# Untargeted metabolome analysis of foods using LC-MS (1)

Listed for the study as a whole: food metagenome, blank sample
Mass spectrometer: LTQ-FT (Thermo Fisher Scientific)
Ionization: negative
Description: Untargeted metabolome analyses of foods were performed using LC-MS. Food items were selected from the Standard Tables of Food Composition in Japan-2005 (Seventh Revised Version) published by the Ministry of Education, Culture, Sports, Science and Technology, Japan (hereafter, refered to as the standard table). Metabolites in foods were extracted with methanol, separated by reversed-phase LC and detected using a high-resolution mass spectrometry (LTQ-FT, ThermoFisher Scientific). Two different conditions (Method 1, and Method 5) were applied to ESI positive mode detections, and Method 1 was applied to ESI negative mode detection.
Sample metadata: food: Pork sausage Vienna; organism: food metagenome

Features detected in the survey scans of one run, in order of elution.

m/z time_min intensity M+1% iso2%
857.579 93.59 3.8e3 - -
462.311 93.59 3.3e3 - -
825.588 93.64 3.7e3 - -
690.546 93.64 3.0e3 - -
462.288 93.68 6.5e3 49 20
838.564 93.68 6.0e3 - -
964.564 93.68 5.3e3 - -
949.593 93.68 4.3e3 - -
613.821 93.68 3.0e3 - -
999.812 93.68 2.6e3 73 -
1125.886 93.72 4.1e3 - -
804.416 93.72 3.6e3 - -
884.533 93.72 3.4e3 60 -
1354.016 93.72 3.1e3 - -
546.261 93.72 2.7e3 - -
947.586 93.76 2.6e4 - -
824.585 93.76 6.1e3 - -
847.583 93.76 5.9e3 38 -
531.290 93.76 2.9e3 - -
384.276 93.80 1.4e4 23 -
963.560 93.80 8.6e3 - -
871.558 93.80 3.9e3 21 -
1008.651 93.80 3.8e3 - -
902.545 93.84 5.5e3 - -
690.529 93.84 2.8e3 - -
603.227 93.93 3.0e3 - -
462.288 93.97 5.4e3 - -
295.228 93.97 3.8e3 - -
1082.596 94.01 3.8e3 - -
872.614 94.05 8.4e3 51 -
520.258 94.05 7.1e3 24 -
409.307 94.10 1.9e4 25 -
323.259 94.14 2.8e3 - -
519.239 94.27 1.9e4 33 6
1176.641 94.27 1.3e4 80 31
524.336 94.27 3.0e3 33 -
530.325 94.27 2.9e3 34 -
339.236 94.31 3.1e3 - -
1086.471 94.35 5.4e3 61 49
623.164 94.40 2.0e4 34 54
627.160 94.40 6.2e3 43 -
395.292 94.44 2.9e3 - -
442.296 94.48 1.5e4 31 -
407.266 94.48 4.2e3 - -
339.236 94.48 3.5e3 - -
683.323 94.52 2.6e3 - -
681.306 94.57 3.1e3 36 -
360.254 94.61 5.1e3 25 -
443.242 94.66 2.9e3 - -
339.236 94.75 4.0e3 27 -
407.266 94.79 4.3e3 - -
546.284 94.83 5.1e3 36 -
557.363 94.88 6.2e3 - -
480.970 95.01 1.6e4 13 -
357.247 95.01 3.1e3 - -
762.508 95.11 1.0e4 53 -
507.275 95.19 4.8e3 - -
490.130 95.37 2.8e4 17 98
336.254 95.37 1.2e4 23 -
494.124 95.37 9.4e3 25 -
454.153 95.37 5.8e3 - -
456.150 95.37 3.3e3 - -
550.141 95.37 3.2e3 - -
830.416 95.37 3.1e3 45 42
798.428 95.37 2.8e3 54 92
366.301 95.45 3.5e3 - -
343.267 95.45 2.6e3 - -
342.265 95.50 4.7e3 - -
619.271 95.63 4.1e3 - -
339.236 95.63 3.8e3 26 -
350.270 95.89 2.8e3 28 -
1085.616 96.10 2.7e3 - -
464.307 96.14 3.6e3 - -
951.619 96.23 6.8e3 46 -
532.302 96.23 6.0e3 - -
1106.594 96.23 4.8e3 - -
522.274 96.27 6.0e3 28 -
530.326 96.27 2.7e3 - -
840.580 96.27 2.6e3 - -
1084.612 96.32 5.3e3 - -
339.236 96.32 4.1e3 - -
929.637 96.36 2.0e4 48 15
621.295 96.40 1.0e4 - -
626.367 96.40 4.2e3 36 -
858.590 96.40 2.7e3 - -
464.307 96.45 4.3e3 - -
872.571 96.45 3.2e3 57 -
295.228 96.49 5.7e3 27 -
425.240 96.53 2.8e3 - -
927.622 96.66 6.0e3 53 -
518.398 96.75 2.8e3 - -
947.744 96.75 2.7e3 62 -
528.427 96.79 7.3e3 - -
466.322 96.79 3.7e3 - -
271.228 96.97 7.8e3 - -
554.443 96.97 4.1e3 - -
529.431 96.97 2.8e3 - -
463.303 97.01 1.1e4 - -
697.338 97.10 1.1e4 41 10
503.244 97.10 4.7e3 30 -
